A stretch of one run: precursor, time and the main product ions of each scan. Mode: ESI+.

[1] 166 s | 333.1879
over 30%: 333.1859
5 to 30%: 273.0464	263.0068	85.0986	228.1859	236.0726	274.9880	255.0334	172.0697	223.1181	239.0182	251.0944	107.0807
up to 5%: 130.0611	243.1084	181.1639	331.1833	240.1494	245.0176	284.9261

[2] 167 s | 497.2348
over 30%: 497.2363	495.2412
up to 5%: 227.1278	265.0578	379.1169	438.9563	437.2295	451.2094	393.2024	451.8369	454.9626	283.1118	433.9875	492.9754	375.0775	423.9614	419.2202	393.1209	347.1686	316.1263	362.9089	435.1785

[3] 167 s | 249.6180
over 30%: 207.0558	233.0678	227.1049	183.0773	191.0747	189.0440
5 to 30%: 139.0434	240.0958	107.0311	145.0093	163.0280	161.0642	219.0958	148.9790	205.0909	169.8692	109.0993	143.0668	191.9889

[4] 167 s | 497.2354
over 30%: 495.2398
5 to 30%: 497.2374	437.2298
up to 5%: 495.1273	438.2371

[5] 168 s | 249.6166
over 30%: 163.0273	227.1019	161.0450	205.0923	155.0673	207.0496	161.0664	174.0730	216.9077
5 to 30%: 159.0941	213.1475	131.0267

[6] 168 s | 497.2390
over 30%: 495.2418
5 to 30%: 497.2381	437.2341
up to 5%: 438.2383

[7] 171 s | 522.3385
over 30%: 503.3045	520.3328	133.0847	89.0585
5 to 30%: 504.3083	177.1107	221.1390	505.3138
up to 5%: 265.1631	522.3418	134.0877	309.1905	87.0423	459.2759	327.2023

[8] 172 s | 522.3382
over 30%: 503.3049	520.3322	133.0849	89.0586
5 to 30%: 177.1108	504.3081	221.1375	522.3359	505.3123
up to 5%: 265.1619	87.0422	459.2771	309.1895	353.2144	415.2544	397.2451	134.0892

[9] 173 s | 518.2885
over 30%: 503.3054	133.0849	89.0587
5 to 30%: 177.1108	504.3098	221.1371
up to 5%: 87.0436	265.1615	178.1140	309.1921	459.2776	103.0355

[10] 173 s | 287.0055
over 30%: 156.0089
5 to 30%: 285.0205	108.0452	92.0504	158.0097	157.0153
up to 5%: 132.0132	233.9803	121.0583	176.1045	252.8482	255.0395	235.0858	113.0939	219.0430	285.1297	243.1850	159.1094	175.0949	224.9172

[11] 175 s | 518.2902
over 30%: 503.3066	133.0858	89.0579
5 to 30%: 177.1128	103.0375	504.3166	221.1398	87.0436	459.2783	265.1622
up to 5%: 503.2468	279.1431	131.0697	351.1144	175.0946	367.1987	236.1023	310.1786	163.0910	331.9901	178.9798	309.1871	353.2139	116.0889	134.0868	496.3513	441.2693	143.0643

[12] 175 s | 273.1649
over 30%: 273.1651
5 to 30%: 271.1494	271.1237	194.8595	191.0339	210.1451	197.1183	182.8720	213.0251	254.9191	248.8582	248.0842	187.9532	213.0537

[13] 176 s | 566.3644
over 30%: 564.3596	547.3325	89.0588	133.0852
5 to 30%: 548.3386	177.1111	566.3605
up to 5%: 549.3369	87.0434	265.1652	131.0681	221.1359	309.1863	564.2732	134.0883

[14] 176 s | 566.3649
over 30%: 564.3589	547.3317
5 to 30%: 133.0844	89.0587	548.3354	177.1109	566.3636	221.1364
up to 5%: 549.3367	265.1630

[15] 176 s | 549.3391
over 30%: 547.3317	133.0845	89.0586	177.1107
5 to 30%: 221.1388	265.1631	549.3372	134.0896	175.0941	131.0682	459.2767	503.3074
up to 5%: 87.0428	441.2697	309.1909	283.1770	353.2170	222.1425	90.0613	178.1114	327.2037	397.2463	179.1248

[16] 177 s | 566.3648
over 30%: 564.3583	547.3319
5 to 30%: 89.0586	133.0845	548.3364	177.1112	566.3650
up to 5%: 549.3393	221.1361	265.1631	309.1911	87.0428

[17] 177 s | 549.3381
over 30%: 547.3315	133.0846	89.0584	177.1110
5 to 30%: 221.1384	265.1613	309.1897	175.0955	503.3091	87.0426	131.0672	327.1965	283.1769
up to 5%: 459.2756	178.1134	353.2172	549.3359	441.2666	371.2250	90.0608	485.2861	134.0868	397.2446	135.0909	219.1213

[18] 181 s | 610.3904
over 30%: 608.3845	591.3569
5 to 30%: 133.0844	89.0587	592.3617	177.1117	610.3906
up to 5%: 593.3632	221.1374

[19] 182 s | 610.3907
over 30%: 608.3858	591.3582
5 to 30%: 133.0845	89.0589	592.3627	177.1109	610.3917
up to 5%: 221.1375	593.3634

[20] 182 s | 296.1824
over 30%: 133.0830	89.0584	80.0543
5 to 30%: 177.1085	124.0780	146.0927	102.0686	81.0560	197.0730	153.0226	280.2468	155.0926	114.9605	164.1064	239.2094	225.0063	145.0576	274.1679	122.0643	221.1405	263.1455	278.1031	121.0616	260.1323	294.1696
up to 5%: 111.0701	125.0686	183.0553

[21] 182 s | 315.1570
over 30%: 315.1552
5 to 30%: 133.0833	89.0578	293.1419	207.0496	166.0874	188.1017	144.0792	145.0154	278.0978	183.0802	210.1151	251.0857	177.1093
up to 5%: 233.0644	296.1874	118.8664	290.1549	263.1307	205.0895	81.0106	164.1018	150.0635	99.1116	265.1812	303.1104	259.0884	277.0893

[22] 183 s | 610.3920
over 30%: 608.3865	591.3599	89.0586
5 to 30%: 133.0850	177.1106	592.3633	221.1370	610.3926
up to 5%: 134.0883	309.1874	593.3730	87.0430	131.0680	547.3259	265.1635

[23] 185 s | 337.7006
over 30%: 89.0588	133.0828	144.0753	166.0889	188.1004	315.1536	329.1882	177.1078	329.6960	90.0650	251.0744
5 to 30%: 174.0658	210.1137	232.1303	221.1383	189.0386	285.1536	219.0867	296.1828	237.9583	321.1213	145.0157	291.1718	233.0712	318.7048	199.1155	307.1645	309.2008

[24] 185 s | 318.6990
over 30%: 89.0587	133.0850	177.1117
5 to 30%: 124.0797	102.0667	80.0538	146.0943	155.0979	199.1237	178.1120	90.0612	168.1066	139.1686	221.1360
up to 5%: 107.0679	135.1023	317.1932	281.1149	309.1762	91.0760	98.0649	117.0878	134.0845	253.1942	186.1170	317.1323	87.0419	102.0376

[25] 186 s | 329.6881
over 30%: 166.0900	89.0592	133.0850	188.1003	144.0738	210.1173
5 to 30%: 177.1078	221.1354	178.1139	193.0674	219.0846	312.1813	218.0498	90.0632	305.0492	83.0514	117.0949	271.0700	173.0756	283.1837	188.0186	246.9769	125.0689	176.9398	131.0700	225.1621	175.0925	239.1472

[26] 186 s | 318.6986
over 30%: 133.0852	89.0586
5 to 30%: 177.1079	102.0677	80.0536	155.0979	124.0809	90.0623	221.1380	146.0920
up to 5%: 134.0873	168.1054	310.1601	130.0908	199.1293	281.0005	91.0738	107.0491	117.0897	109.0701	248.9542	87.0441	211.0584	223.1456	302.1052	317.1816	113.0578	265.1620

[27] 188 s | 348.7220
over 30%: 89.0584	177.1106	133.0842	166.0911
5 to 30%: 221.1384	80.0539	102.0662	155.0972	144.0758	347.1686	87.0416	168.1072	340.2165	188.1013	146.0942	340.7016	124.0789	289.1449	340.7307	223.1532	244.1351	131.0170	175.1001	287.1369	291.0124
up to 5%: 117.0887	271.1142	232.1294

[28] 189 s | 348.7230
over 30%: 133.0850	89.0587	177.1118	155.0995	221.1359
5 to 30%: 199.1254	124.0807	340.2109	102.0675	243.1483	144.0752	164.1033	347.1729	178.1117	175.0936	340.7105	166.0865	117.0871	269.1390	90.0613	265.1704	146.0863	210.1234
up to 5%: 309.1899	80.0517	134.0919	168.1052	87.0412

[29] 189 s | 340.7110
over 30%: 89.0587	133.0849
5 to 30%: 124.0795	177.1106	155.0996	80.0535	102.0669	221.1323	243.1516	199.1166	164.1048	146.0920	131.0682
up to 5%: 87.0428	239.1564	168.1112	265.1631	133.0634	134.0887	309.1942	296.1827	125.0808	216.1173	164.0754	219.1003	107.0686	339.1038

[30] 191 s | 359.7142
over 30%: 89.0567	210.1166	133.0842	188.0986	166.0913	351.2016	146.0931
5 to 30%: 155.1033	177.1115	221.1395	351.6997	337.1750	232.1276	238.0831	237.0760	341.2069	352.2077	183.0780	340.1920	184.1105	271.1335	249.0617	199.1197	277.1015	124.0813	144.0755	186.1029	299.1626

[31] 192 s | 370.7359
over 30%: 89.0590	133.0850	177.1111	369.1818
5 to 30%: 221.1407	188.1044	80.0550	243.1480	199.1239	155.0997	87.0413	144.0771	146.0926	124.0822	135.0986	299.8748	362.2184	363.2383	175.0953	349.0181	108.0768	120.0784	351.0091	102.0679	107.0744	131.0672	168.1129	295.3056

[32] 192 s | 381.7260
over 30%: 133.0839	89.0583	373.2123	166.0894	177.1095
5 to 30%: 221.1389	188.1041	210.1164	362.7262	144.0720	362.2216	373.7148	117.0919	265.1650	134.0953	189.1066	232.1437	374.2166	243.1495	329.6725	178.1156	131.0700	351.1971	234.0712	239.1508	199.0948	146.0932	232.1327

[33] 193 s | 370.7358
over 30%: 89.0585	133.0841	177.1105	199.1252
5 to 30%: 221.1370	155.0986	144.0770	362.2260	134.0876	102.0664	265.1625	243.1497	188.0985	124.0789	362.7205	111.0714	222.1418	340.2006
up to 5%: 178.1120	369.1805	146.0952	90.0608	87.0431	232.1231	166.0921	349.0099	80.0536	369.2251

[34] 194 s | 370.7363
over 30%: 89.0584	133.0845	177.1120	221.1399
5 to 30%: 199.1242	155.0988	80.0543	124.0786	90.0616	166.0918	87.0449	103.0374	188.1042	362.2247	168.1096	144.0750	102.0646	265.1594	142.0882	155.0713	145.0840
up to 5%: 145.9247	131.0699	369.1479	347.0196	117.0691	189.0903	363.2188

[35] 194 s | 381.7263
over 30%: 89.0584	133.0850	166.0905	177.1104	373.2167	188.0997	210.1155
5 to 30%: 232.1322	254.1386	103.0375	87.0417	134.0881	144.0759	221.1349	102.0665	124.0818	155.0962	107.0684	307.1634	371.7454	243.1522	373.7075	175.0725	263.1294	239.1542	219.1175	360.9726	207.0514

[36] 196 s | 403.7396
over 30%: 89.0586	133.0852	166.0889	395.2279	177.1116	188.1026	384.2348	210.1156
5 to 30%: 144.0765	221.1393	395.7317	384.7378	254.1367	134.0874	87.0424	155.0992	232.1304	199.1285	243.1497	393.2566	80.0546	392.7484	385.2295	329.1837	309.1939	107.0721
up to 5%: 298.1690	393.7481

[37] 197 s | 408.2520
over 30%: 406.2186	406.7216
5 to 30%: 133.0846	177.1102	89.0604	102.0660	402.2215	124.0794	337.7151	80.0525	103.0373	155.0973	221.1402	195.0987	391.2306	199.1297	173.0783	288.1555	337.1742	253.1695	87.1015	164.1045
up to 5%: 158.0470	134.0829	382.1916	380.2054	146.0903	188.1052

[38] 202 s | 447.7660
over 30%: 133.0848	89.0594	439.2534	177.1110	210.1176	232.1282	188.1023	166.0885
5 to 30%: 428.2628	439.7550	144.0753	254.1404	221.1370	428.7609	199.1247	243.1499	276.1505	193.0505	436.7733	437.2751	440.2604	298.1625	287.1632	309.1833	417.2399	222.1401	131.0684
up to 5%: 90.0620

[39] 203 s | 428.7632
over 30%: 133.0848	89.0584	177.1104	155.0982	199.1260
5 to 30%: 243.1510	102.0666	221.1361	80.0534	146.0927	87.0439	134.0870	124.0793	168.1047	265.1595	131.0669
up to 5%: 117.0911	309.1901	137.8507	199.0667	210.1172	353.2192	175.0922	193.0063	219.1166	149.0246	171.0918	125.0807

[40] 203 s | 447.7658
over 30%: 89.0585	133.0850	177.1103	439.2497	221.1383
5 to 30%: 188.1027	199.1251	166.0889	428.2626	210.1158	254.1438	265.1630	436.7753	155.0991	144.0788	124.0802	193.0484	428.7600	437.7838	439.7520	232.1289	80.0522	239.1404	151.0653	440.2524	276.1642	90.0625	87.0421

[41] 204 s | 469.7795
over 30%: 89.0594	133.0839	177.1106	461.2632	144.0765	188.1026	221.1386	210.1186	461.7689	450.2756	232.1281
5 to 30%: 276.1569	458.7901	166.0904	450.7811	254.1428	199.1267	265.1671	155.0992	134.0888	462.2663	87.0428	102.0699	439.2543	243.1517	124.0823	320.1845	131.0667

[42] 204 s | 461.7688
over 30%: 133.0843	89.0586	177.1113
5 to 30%: 166.0884	221.1355	144.0766	210.1144	155.1004	188.1034	243.1497	124.0798	450.7743	102.0677	178.1120	232.1281	134.0887	265.1621	450.2766	87.0427
up to 5%: 199.1275	90.0616	117.0901	80.0536	168.1039	230.1515	353.2157	103.0369	147.0596

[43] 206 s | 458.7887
over 30%: 133.0846	89.0592	177.1114	199.1257	221.1373
5 to 30%: 155.0992	243.1499	102.0684	87.0427	166.0870	188.1035	144.0752	450.2797	210.1157	265.1624	146.0948	134.0844	178.1144	124.0776	232.1300	103.0377	457.2333	80.0540	161.1188	195.1244	90.0610	117.0899	458.7893

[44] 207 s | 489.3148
over 30%: 89.0585	483.2831	133.0845	177.1108	480.8011	188.1012
5 to 30%: 221.1354	166.0892	210.1157	472.2861	243.1500	481.3010	265.1631	472.7901	232.1286	254.1434	199.1249	144.0766	90.0618	155.1014	252.1681	481.8038	483.7816	489.3168	473.3098	469.2428	353.2139	178.1162

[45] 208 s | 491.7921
over 30%: 133.0850	89.0583	483.2798	177.1101	188.1016	483.7815	232.1283	221.1372
5 to 30%: 210.1165	480.8004	166.0906	155.0978	491.7895	144.0765	472.7879	254.1414	472.2872	481.3028	199.1239	276.1524	484.2835	193.0492	117.0881	237.0757	124.0815	481.8059	107.0702	475.2202

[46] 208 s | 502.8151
over 30%: 89.0585	133.0854	177.1123	501.2608	221.1370
5 to 30%: 188.1036	243.1518	144.0766	155.0986	199.1243	166.0892	265.1637	134.0901	210.1159	494.2993	232.1302	502.8184	102.0688	287.1770	117.0902	175.0952	254.1420	494.8076	309.1922
up to 5%: 222.1411	146.0927	397.2381	283.1757

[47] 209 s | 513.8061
over 30%: 133.0846	89.0590	505.2937	166.0893	177.1115	502.8145
5 to 30%: 513.8023	254.1408	232.1296	221.1376	210.1163	505.7963	503.3210	276.1573	188.1038	144.0750	506.2956	265.1634	494.3024	134.0883	511.3351	483.2843	503.8222	309.1859	494.8049	178.1160	87.0419	155.0966

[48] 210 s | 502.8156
over 30%: 89.0584	133.0849	177.1115	221.1374
5 to 30%: 166.0905	243.1496	199.1250	188.1044	232.1276	210.1146	87.0437	102.0658	134.0881	90.0623	144.0769	155.0993	265.1624	494.2999	103.0372	501.2675	309.1878	222.1428	178.1126	131.0678	124.0808	80.0538	175.0929
up to 5%: 287.1767

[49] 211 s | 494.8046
over 30%: 89.0582	133.0850	177.1109	155.0986
5 to 30%: 221.1398	199.1282	124.0812	102.0667	90.0620	131.0655	80.0532	243.1541	87.0422	309.1856	103.0386	146.0900	178.1124	265.1635	117.0877
up to 5%: 168.1029	266.1656	267.1800	143.1100	492.2689	179.1125	283.1737	386.1960	420.9723

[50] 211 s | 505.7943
over 30%: 89.0587	133.0852	177.1115
5 to 30%: 221.1376	155.0990	166.0899	210.1124	232.1279	243.1524	87.0427	494.2999	188.1011	144.0745	134.0887	276.1588	90.0613	199.1248	146.0909	265.1622	397.2454	107.0681	124.0778	175.0963	505.7870	178.1143	219.1279
up to 5%: 459.2882	254.1388

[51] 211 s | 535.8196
over 30%: 133.0849	89.0581	177.1107	527.3083	535.8215	527.8071
5 to 30%: 524.8305	525.3254	210.1142	193.0489	232.1282	516.3195	144.0767	276.1532	166.0904	188.0995	528.3121	221.1376	254.1423	519.2411	87.0424	243.1493	199.1242	237.0768	525.8347	516.8188	298.1670	222.1407

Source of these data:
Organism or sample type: Homo sapiens
Mass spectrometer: maXis
Preparation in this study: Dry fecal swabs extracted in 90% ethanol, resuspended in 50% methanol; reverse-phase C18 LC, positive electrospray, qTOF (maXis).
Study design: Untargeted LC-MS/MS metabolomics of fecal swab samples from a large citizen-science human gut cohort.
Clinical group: unhealthy (not otherwise specified)
Extract: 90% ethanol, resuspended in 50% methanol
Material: feces
Dataset: AmericanGut3K dataset
Keywords: Fecal
